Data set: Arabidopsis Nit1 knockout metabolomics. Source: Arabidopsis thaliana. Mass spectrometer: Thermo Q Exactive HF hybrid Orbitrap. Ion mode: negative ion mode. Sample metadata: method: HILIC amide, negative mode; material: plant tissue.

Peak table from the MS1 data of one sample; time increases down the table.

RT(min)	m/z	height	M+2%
5.22	487.125	1.6e6	3
5.22	315.885	9.7e5	-
5.22	162.838	8.9e5	-
5.22	85.028	8.1e5	-
5.22	322.093	7.2e5	-
5.22	311.135	3.9e5	-
5.22	379.197	3.6e5	-
5.22	477.140	3.5e5	-
5.22	134.894	3.4e5	-
5.22	457.208	3.3e5	-
5.22	209.066	3.2e5	-
5.22	440.981	2.7e5	-
5.23	335.099	1.1e6	-
5.23	189.003	6.9e5	-
5.23	438.983	3.6e5	-
5.25	297.119	2.8e6	-
5.26	395.192	5.3e5	-
5.26	476.863	4.7e5	-
5.27	119.266	2.7e6	-
5.27	119.269	1.5e6	-
5.27	95.951	7.9e5	-
5.27	100.932	7.4e5	-
5.27	320.959	6.2e5	-
5.27	119.517	5.6e5	-
5.27	474.080	5.0e5	-
5.27	98.955	4.5e5	-
5.27	207.051	3.9e5	-
5.27	575.033	3.2e5	-
5.28	299.985	3.9e6	8
5.28	315.012	1.3e6	-
5.28	241.002	1.1e6	-
5.28	446.046	6.6e5	-
5.28	223.028	5.4e5	-
5.28	194.927	5.1e5	-
5.28	379.943	4.1e5	-
5.28	119.519	3.2e5	-
5.28	185.017	5.7e5	-
5.28	169.040	5.2e5	-
5.28	254.000	2.5e5	-
5.29	475.146	3.7e5	-
5.30	187.860	1.9e6	-
5.30	214.880	1.2e6	-
5.30	302.088	7.2e5	-
5.30	279.036	3.0e5	-
5.31	241.899	3.6e5	-
5.32	216.877	4.4e5	-
5.32	83.013	4.1e5	-
5.33	87.007	7.5e5	-
5.33	101.023	5.3e5	-
5.34	554.347	1.6e6	-
5.34	327.109	1.3e6	-
5.34	71.013	9.5e5	-
5.34	100.932	5.8e5	-
5.34	497.131	4.9e5	-
5.34	574.037	4.4e5	-
5.34	100.003	3.9e5	-
5.34	123.520	3.5e5	-
5.35	223.046	2.9e5	-
5.36	144.001	2.4e5	-
5.37	129.018	3.7e6	-
5.37	111.008	2.1e6	-
5.37	347.026	1.2e6	4
5.37	481.121	1.1e6	8
5.37	292.083	3.9e5	-
5.37	365.036	3.9e5	-
5.37	311.135	2.9e5	-
5.38	99.008	4.0e6	-
5.38	85.028	8.9e5	-
5.38	175.024	5.3e5	-
5.38	115.002	4.1e5	-
5.38	441.198	3.0e5	-
5.39	132.867	7.3e5	-
5.39	133.013	4.6e5	-
5.39	146.965	2.6e5	-
5.39	325.114	8.6e5	-
5.39	89.023	3.6e5	-
5.39	400.074	3.1e5	-
5.40	492.104	2.8e6	13
5.40	194.049	4.4e5	-
5.42	207.029	3.0e6	-
5.42	119.034	6.2e5	-
5.42	441.144	3.9e5	-
5.42	363.074	3.6e5	-
5.44	436.074	2.9e5	-
5.45	99.008	2.0e6	-
5.45	164.047	8.6e5	-
5.45	248.080	7.1e5	-
5.45	497.168	5.0e5	-
5.45	122.975	3.3e5	-
5.46	84.768	1.9e6	-
5.46	115.002	1.8e6	-
5.46	179.071	1.3e6	-
5.46	149.023	1.2e6	-
5.46	71.012	9.6e5	-
5.46	560.021	8.9e5	-
5.46	120.016	8.7e5	-
5.46	119.034	6.9e5	-
5.46	531.099	6.6e5	-
5.46	438.998	5.8e5	-
5.46	437.040	5.5e5	-
5.46	419.029	4.8e5	-
5.46	120.019	4.3e5	-
5.46	385.154	3.5e5	-
5.46	98.955	3.0e5	-
5.46	84.769	1.0e6	-
5.46	270.044	4.8e5	-
5.46	85.019	3.4e5	-
5.47	128.034	3.0e6	-
5.49	91.002	1.9e6	-
5.49	307.084	5.6e5	-
5.49	151.025	1.1e6	-
5.50	502.016	3.0e5	-
5.51	96.959	4.2e6	-
5.51	514.019	1.8e6	24
5.51	108.515	8.6e5	-
5.51	319.094	6.7e5	-
5.51	108.518	4.4e5	-
5.51	869.133	3.1e5	-
5.52	438.054	3.0e5	-
5.53	100.932	6.5e5	-
5.53	134.894	3.0e5	-
5.54	114.030	2.8e6	-
5.54	158.033	5.4e5	-
5.54	645.258	4.7e5	-
5.54	140.009	3.3e5	-
5.54	484.059	2.9e5	-
5.55	99.008	2.0e6	-
5.55	97.003	1.9e6	-
5.55	250.072	1.4e6	-
5.55	478.088	5.8e5	14
5.55	325.114	2.7e5	-
5.56	114.030	2.2e6	-
5.56	220.032	3.9e5	-
5.56	287.077	3.4e5	-
5.56	372.115	2.5e5	-
5.57	99.008	2.6e6	-
5.57	111.008	1.5e6	-
5.57	405.177	7.5e5	-
5.57	132.867	7.2e5	-
5.57	338.089	5.7e5	-
5.57	237.040	4.5e5	-
5.57	100.003	4.2e5	-
5.57	116.927	4.2e5	-
5.57	103.002	3.8e5	-
5.57	125.023	2.8e5	-
5.58	129.018	3.3e6	-
5.58	142.998	3.2e6	-
5.58	175.024	5.8e5	-
5.58	214.880	5.3e5	-
5.58	187.860	4.9e5	-
5.58	315.109	4.8e5	-
5.58	241.035	4.5e5	-
5.58	365.124	4.4e5	-
5.58	146.965	4.4e5	-
5.58	134.864	4.2e5	-
5.58	241.899	3.7e5	-
5.58	378.105	2.7e5	-
5.59	189.857	3.1e5	-
5.59	321.046	3.2e5	-
5.60	356.084	5.2e5	-
5.62	275.152	1.1e6	-
5.62	299.090	3.2e5	32
5.63	347.026	6.4e5	-
5.63	326.109	3.4e5	-
5.63	474.148	3.0e5	-
5.63	111.008	1.5e6	-
5.63	351.166	4.1e5	-
5.64	489.152	8.1e5	-
5.64	85.028	5.6e5	-
5.64	209.066	3.9e5	-
5.64	405.177	3.8e5	-
5.64	537.198	2.5e5	-
5.65	132.867	6.6e5	-
5.65	471.209	3.3e5	-
5.66	133.013	2.5e6	-
5.66	72.992	2.7e5	-
5.67	561.158	2.4e6	6
5.67	508.099	1.9e6	12
5.67	464.278	1.6e6	-
5.67	498.162	8.8e5	-
5.67	534.139	7.2e5	20
5.67	192.033	6.6e5	-
5.67	510.075	5.3e5	-
5.67	838.243	5.3e5	14
5.67	408.043	4.4e5	-
5.67	565.193	3.2e5	-
5.68	384.061	2.5e5	-
5.69	236.005	3.8e6	-
5.69	133.050	5.4e5	-
5.69	407.110	3.7e5	-
5.69	208.985	3.1e5	-
5.69	63.503	2.9e5	-
5.70	341.124	1.7e6	2
5.70	457.208	7.8e5	-
5.70	401.109	6.3e5	-
5.70	411.203	6.0e5	-
5.70	206.049	4.1e5	-
5.70	473.203	4.0e5	-
5.70	221.066	3.3e5	-
5.70	518.188	2.8e5	-
